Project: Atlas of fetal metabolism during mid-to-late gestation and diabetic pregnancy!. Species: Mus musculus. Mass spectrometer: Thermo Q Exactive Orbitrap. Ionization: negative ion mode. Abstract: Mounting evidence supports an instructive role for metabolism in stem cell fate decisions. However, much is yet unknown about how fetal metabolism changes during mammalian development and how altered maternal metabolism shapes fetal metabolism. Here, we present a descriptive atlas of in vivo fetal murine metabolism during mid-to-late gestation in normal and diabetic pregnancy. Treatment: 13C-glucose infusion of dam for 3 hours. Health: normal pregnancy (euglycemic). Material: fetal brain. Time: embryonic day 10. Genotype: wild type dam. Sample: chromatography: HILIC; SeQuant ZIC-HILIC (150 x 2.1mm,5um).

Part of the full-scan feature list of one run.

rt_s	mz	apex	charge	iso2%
725	285.0376	5.7e4	-	-
725	347.1606	4.1e4	-	-
725	397.0399	3.8e4	-	-
725	118.0496	3.7e4	-	-
725	281.0215	3.5e4	-	-
725	243.0744	3.5e4	-	-
725	385.0152	3.5e4	-	-
725	269.0603	3.3e4	-	-
725	321.0589	3.2e4	-	-
725	145.0902	2.9e4	-	-
725	291.2034	2.7e4	-	-
725	238.1079	2.6e4	-	-
725	305.0366	2.5e4	-	-
725	433.1306	2.1e4	-	-
725	195.0503	2.1e4	-	-
725	419.1493	2.1e4	-	-
725	381.2024	2.0e4	-	-
725	340.1834	2.0e4	-	-
725	145.1450	1.8e4	-	-
725	156.0655	1.8e4	-	-
725	351.1823	1.7e4	-	-
725	301.0645	1.6e4	-	-
725	476.1444	1.6e4	-	-
725	170.0811	1.5e4	-	-
725	363.0202	1.5e4	-	-
725	245.0539	1.5e4	-	-
725	457.0192	1.4e4	-	-
725	226.1077	1.3e4	-	-
725	100.9322	1.3e4	-	-
725	116.8936	1.2e4	-	-
725	473.1233	1.2e4	-	-
725	277.0563	1.2e4	-	-
725	172.0969	1.1e4	-	-
725	187.0600	1.0e4	-	-
725	194.9141	9.7e3	-	-
725	152.0704	9.3e3	-	-
728	185.0896	2.2e5	1	-
728	203.0878	1.9e5	1	13
728	219.0655	1.3e5	-	-
728	229.0798	1.0e5	-	-
728	115.9194	6.3e4	-	-
728	251.0620	5.8e4	-	-
728	114.9327	5.2e4	-	-
728	245.0229	5.1e4	-	-
728	411.1493	4.7e4	-	-
728	182.9300	4.6e4	-	-
728	371.1755	4.5e4	-	-
728	269.0726	4.5e4	-	-
728	291.0547	4.4e4	-	-
728	433.1436	4.4e4	-	-
728	356.1857	3.6e4	-	-
728	223.0873	3.5e4	-	-
728	212.0881	3.5e4	-	-
728	146.0941	3.1e4	-	-
728	118.9255	3.0e4	-	-
728	353.1777	2.7e4	-	-
728	413.1314	2.7e4	-	-
728	281.0304	2.6e4	-	-
728	334.1413	2.5e4	-	-
728	427.1269	2.2e4	-	-
728	267.0359	2.0e4	-	-
728	455.1262	1.9e4	-	-
728	208.9338	1.7e4	-	-
728	453.1245	1.7e4	-	-
728	252.0811	1.7e4	-	-
728	303.0125	1.4e4	-	-
728	201.0326	1.4e4	-	-
728	188.0920	1.4e4	-	-
728	531.1075	1.3e4	-	-
728	99.9243	1.3e4	-	-
728	449.1072	1.2e4	-	-
728	297.1524	1.1e4	-	-
728	245.0782	1.0e4	-	-
728	235.1206	9.9e3	-	-
731	145.0786	4.1e4	-	-
731	309.0525	3.4e4	1	-
731	210.0035	2.4e4	-	-
731	278.9201	2.1e4	-	-
731	351.0090	1.7e4	-	-
731	345.0592	1.6e4	-	-
731	116.9133	1.3e4	-	-
731	289.0585	1.1e4	-	-
731	261.0787	9.7e3	-	-
734	272.8828	1.5e5	-	-
734	192.9105	6.1e4	-	-
734	196.9022	5.0e4	-	-
734	356.8970	1.9e4	-	-
734	131.9926	1.8e4	-	-
734	175.0237	1.6e4	-	-
734	274.8802	1.5e4	-	-
734	196.9091	1.4e4	-	-
734	379.0418	1.3e4	-	-
734	127.9469	1.2e4	-	-
734	127.0500	1.1e4	-	-
734	131.0701	9.8e3	-	-
738	209.0082	1.9e5	1	-
738	112.0026	9.3e4	-	-
738	183.9877	7.9e4	-	-
738	182.9381	6.9e4	-	-
738	488.1362	3.7e4	-	-
738	273.8827	3.7e4	-	-
738	510.1159	3.1e4	-	-
738	483.9846	2.2e4	-	-
738	526.0954	2.2e4	-	-
738	316.8887	1.3e4	-	-
738	122.0234	1.2e4	-	-
738	199.0967	1.0e4	-	-
738	166.0764	9.5e3	-	-
741	364.0256	1.7e5	1	-
741	324.0750	1.3e5	1	-
741	440.0203	1.2e5	1	-
741	663.1143	1.2e5	1	-
741	320.1242	1.0e5	-	-
741	182.9909	9.0e4	-	-
741	320.0814	8.9e4	-	-
741	110.0232	8.0e4	-	-
741	320.0419	7.8e4	-	-
741	358.0179	6.4e4	-	-
741	502.0122	5.7e4	-	-
741	440.0071	5.2e4	-	-
741	462.0034	4.9e4	-	-
741	685.0962	4.4e4	-	-
741	531.1491	4.2e4	-	-
741	461.9884	3.8e4	1	-
741	184.9870	3.2e4	-	-
741	137.5313	3.2e4	-	-
741	198.9876	2.9e4	-	-
741	380.0007	2.7e4	-	-
741	306.0645	2.3e4	-	-
741	346.0578	2.2e4	-	-
741	477.9649	1.9e4	-	-
741	504.1138	1.6e4	-	-
741	269.2118	1.1e4	-	-
744	418.0388	1.4e5	1	-
744	641.1307	1.2e5	1	-
744	216.0504	1.1e5	-	-
744	424.0353	1.1e5	-	-
744	342.0314	1.0e5	1	-
744	419.9868	9.4e4	1	-
744	358.0083	6.3e4	-	-
744	146.0445	6.2e4	-	-
744	111.0074	6.2e4	-	-
744	364.0132	5.7e4	1	-
744	128.5260	4.9e4	-	-
744	386.0073	4.2e4	-	-
744	172.0604	3.4e4	-	-
744	80.0156	3.2e4	-	-
744	423.0383	3.1e4	-	-
744	225.9987	2.9e4	-	-
744	284.0405	2.5e4	-	-
744	553.1326	2.2e4	-	-
744	184.9515	2.2e4	-	-
744	234.0036	2.0e4	-	-
744	196.0604	1.9e4	-	-
744	380.0283	1.9e4	-	-
744	362.0300	1.8e4	-	-
744	360.0419	1.6e4	-	-
744	455.9847	1.4e4	-	-
744	233.0297	1.1e4	-	-
744	126.0547	9.5e3	-	-
747	319.9100	6.4e4	-	-
747	182.9762	2.4e4	-	-
747	379.9889	2.3e4	-	-
747	138.9863	2.2e4	-	-
747	385.9947	2.1e4	-	-
747	592.1499	1.8e4	-	-
747	252.0145	1.4e4	-	-
747	294.9929	1.4e4	-	-
751	182.8971	9.9e4	-	-
751	494.1730	6.3e4	1	-
751	182.9739	4.6e4	-	-
751	516.1566	4.4e4	-	-
751	184.8931	3.3e4	-	-
751	341.1912	2.1e4	-	-
751	143.9143	1.9e4	-	-
751	538.1383	1.9e4	-	-
751	182.9806	1.3e4	-	-
751	270.8881	1.0e4	-	-
754	182.9557	6.6e4	-	-
754	173.0426	3.0e4	-	-
757	131.0813	2.1e5	1	-
757	271.0810	9.8e4	-	-
757	293.0628	8.4e4	-	-
757	347.2153	7.0e4	1	-
757	229.0612	5.7e4	-	-
757	174.1008	4.2e4	-	-
757	336.8978	3.0e4	-	-
757	211.0593	2.6e4	-	-
757	391.1792	2.6e4	-	-
757	293.0504	1.9e4	-	-
757	445.1922	1.8e4	-	-
757	369.1848	1.5e4	-	-
757	377.0371	9.9e3	-	-
757	407.0479	9.8e3	-	-
760	369.1970	8.7e4	-	-
760	213.0834	7.6e4	-	-
760	235.0782	7.3e4	-	-
760	279.0682	5.0e4	-	-
760	253.0762	4.7e4	-	-
760	257.0863	4.3e4	-	-
760	384.1916	4.0e4	-	-
760	178.0587	3.8e4	-	-
760	315.0444	3.7e4	-	-
760	173.1275	3.5e4	-	-
760	173.1631	3.2e4	-	-
760	295.0330	3.1e4	-	-
760	173.1111	2.3e4	-	-
760	362.1472	2.0e4	-	-
760	156.0766	2.0e4	-	-
760	173.1096	1.8e4	-	-
760	391.1665	1.5e4	-	-
760	373.0653	1.5e4	-	-
760	467.1744	1.5e4	-	-
760	309.0277	1.2e4	-	-
760	295.0419	1.2e4	-	-
760	451.0425	1.1e4	-	-
760	215.0809	1.1e4	-	-
760	104.9987	1.0e4	-	-
760	391.0397	1.0e4	-	-
760	485.0251	9.4e3	-	-
764	319.0481	2.0e4	-	-
764	315.0322	1.6e4	-	-
764	117.0394	1.5e4	-	-
764	335.0256	1.4e4	-	-
764	251.0936	1.3e4	-	-
764	233.9236	1.2e4	-	-
764	222.0839	1.2e4	-	-
767	301.0502	3.4e4	-	-
767	337.0266	1.0e4	-	-
771	182.9353	1.0e5	-	-
771	182.9877	7.4e4	-	-
771	173.9564	7.1e4	1	-
771	184.9319	3.2e4	-	-
771	94.9690	2.0e4	-	-
771	166.0293	9.6e3	-	-
771	172.9317	9.5e3	-	-
774	198.9533	8.4e4	-	-
774	183.0280	8.0e4	-	-
774	232.9240	7.2e4	-	-
774	220.9354	4.2e4	-	-
774	185.0270	2.9e4	-	-
774	160.9684	1.2e4	-	-
774	182.0087	9.5e3	-	-
777	298.9130	5.3e4	-	-
777	320.8954	2.1e4	-	-
777	173.0809	1.5e4	-	-
777	297.9167	1.3e4	-	-
777	277.9308	9.5e3	-	-
781	258.9206	5.6e4	-	-
781	182.9463	2.0e4	-	-
781	164.9828	1.2e4	-	-
784	187.1190	2.2e5	1	-
784	276.9314	4.8e4	-	-
784	112.9360	3.4e4	-	-
784	209.1010	3.0e4	-	-
784	196.9750	2.5e4	-	-
784	275.9347	1.5e4	-	-
784	274.9059	9.7e3	-	-
788	197.9570	2.2e4	-	-
788	317.8733	1.9e4	-	-
788	94.9690	1.8e4	-	-
788	307.0789	1.3e4	-	-
788	259.9202	9.9e3	-	-
791	260.9287	1.4e4	-	-
795	449.1042	4.1e4	-	-
795	257.9242	1.5e4	-	-
795	242.9133	1.4e4	-	-
795	238.8880	1.2e4	-	-
798	316.9111	1.1e4	-	-
802	310.9017	1.3e4	-	-
802	219.9391	1.2e4	-	-
802	408.8895	1.2e4	-	-
802	210.9168	1.1e4	-	-
805	192.9186	3.8e4	-	-
805	152.9699	1.5e4	-	-
805	214.9386	1.1e4	-	-
809	183.0298	7.6e4	-	-
813	225.0033	3.4e4	-	-
813	194.9391	2.6e4	-	-
813	172.9754	2.5e4	-	-
813	258.8913	1.9e4	-	-
813	134.9806	1.0e4	-	-
813	284.0481	9.7e3	-	-
816	74.9924	8.6e4	-	-
816	132.9830	3.6e4	-	-
816	148.9606	3.5e4	-	-
816	268.0708	3.1e4	-	-
816	141.9651	2.0e4	-	-
816	260.8919	1.1e4	-	-
816	358.8796	1.0e4	-	-
820	133.9838	1.1e4	-	-
820	216.9339	1.0e4	-	-
820	241.9936	1.0e4	-	-
827	76.9900	1.7e4	-	-
827	83.9928	1.2e4	-	-
831	260.8733	1.4e5	-	-
831	118.9409	6.3e4	-	-
831	282.8552	3.7e4	-	-
831	300.8531	2.5e4	-	-
831	358.8495	2.0e4	-	-
831	138.9310	1.7e4	-	-
831	278.8710	1.5e4	-	-
831	322.8474	1.5e4	-	-
831	378.8423	1.4e4	-	-
831	380.8318	1.3e4	-	-
831	280.8603	1.2e4	-	-
831	240.8954	1.2e4	-	-
831	146.9197	9.9e3	-	-
831	294.8488	9.5e3	-	-
834	276.8471	1.1e4	-	-
834	484.8787	1.1e4	-	-
838	182.9828	1.1e4	-	-
841	158.9242	1.2e5	-	-
841	362.8214	3.0e4	-	-
841	178.9142	2.9e4	-	-
841	380.8191	2.5e4	-	-
841	320.8612	1.6e4	-	-
841	218.8977	1.5e4	-	-
841	416.8329	1.5e4	-	-
841	186.9033	1.5e4	-	-
845	340.8391	9.6e4	-	-
845	182.9382	6.8e4	-	-
845	358.8372	3.2e4	-	-
845	184.9366	2.0e4	-	-
845	438.8160	1.4e4	-	-
845	297.1525	1.2e4	-	-
845	356.8041	1.2e4	-	-
845	229.8886	1.0e4	-	-
845	198.9046	1.0e4	-	-
849	90.9700	1.9e5	-	-
849	360.8259	1.1e4	-	-
852	94.9824	1.0e4	-	-
856	75.9932	1.3e4	-	-
863	235.9529	5.4e4	-	-
863	94.9692	1.8e4	-	-
863	94.9553	1.4e4	-	-
863	313.9305	1.3e4	-	-
863	216.9149	9.5e3	-	-
866	208.9339	1.5e4	-	-
866	388.8910	1.2e4	-	-
870	158.9749	2.8e4	-	-
870	305.9938	1.3e4	-	-
873	154.9461	8.3e4	-	-
873	392.8628	2.7e4	1	-
877	398.8236	6.2e4	-	-
877	182.8949	4.1e4	-	-
877	209.8923	2.4e4	-	-
877	198.9079	1.3e4	-	-
877	420.8054	1.1e4	-	-
877	79.9556	1.1e4	-	-
880	325.1837	2.0e4	-	-
884	311.1683	2.5e4	-	-
884	236.9208	1.3e4	-	-
888	184.9893	2.1e4	-	-
888	407.9011	2.1e4	1	-
888	94.9688	1.8e4	-	-
891	123.9451	1.8e4	-	-
895	182.9907	8.1e4	-	-
898	188.9535	2.2e4	-	-
898	251.9467	2.1e4	-	-
898	94.9699	1.2e4	-	-
898	272.9162	1.2e4	-	-
898	174.9733	1.0e4	-	-
898	173.9689	1.0e4	-	-
898	113.0343	9.5e3	-	-
902	406.9016	1.0e5	-	-
902	150.9368	1.7e4	-	-
902	168.9476	1.4e4	-	-
902	290.0164	1.4e4	-	-
902	156.9476	1.3e4	-	-
902	255.9182	1.3e4	-	-
905	134.9597	5.5e4	-	-
905	372.8756	2.1e4	-	-
905	182.9793	2.0e4	-	-
905	212.9496	1.9e4	-	-
905	182.9449	1.7e4	-	-
905	156.9385	1.6e4	-	-
905	430.8726	1.3e4	-	-
905	350.8938	1.3e4	-	-
905	232.9364	1.1e4	-	-
905	187.0965	1.0e4	-	-
909	172.9692	1.7e5	-	-
909	154.9710	1.7e4	-	-
909	190.9179	1.5e4	-	-
909	270.8926	1.1e4	-	-
912	250.9472	2.0e5	-	-
912	328.9244	1.6e5	1	-
912	254.9186	1.2e5	-	-
912	314.8856	6.9e4	-	-
912	182.9564	6.2e4	-	-
912	250.0362	5.6e4	-	-
912	154.9585	4.0e4	-	-
912	336.8676	2.7e4	-	-
912	152.9823	2.0e4	-	-
912	234.9319	1.6e4	-	-
912	348.8607	1.2e4	-	-
912	215.0464	1.0e4	-	-
916	234.9255	1.2e4	-	-
916	316.8817	1.1e4	-	-
916	232.9489	1.1e4	-	-
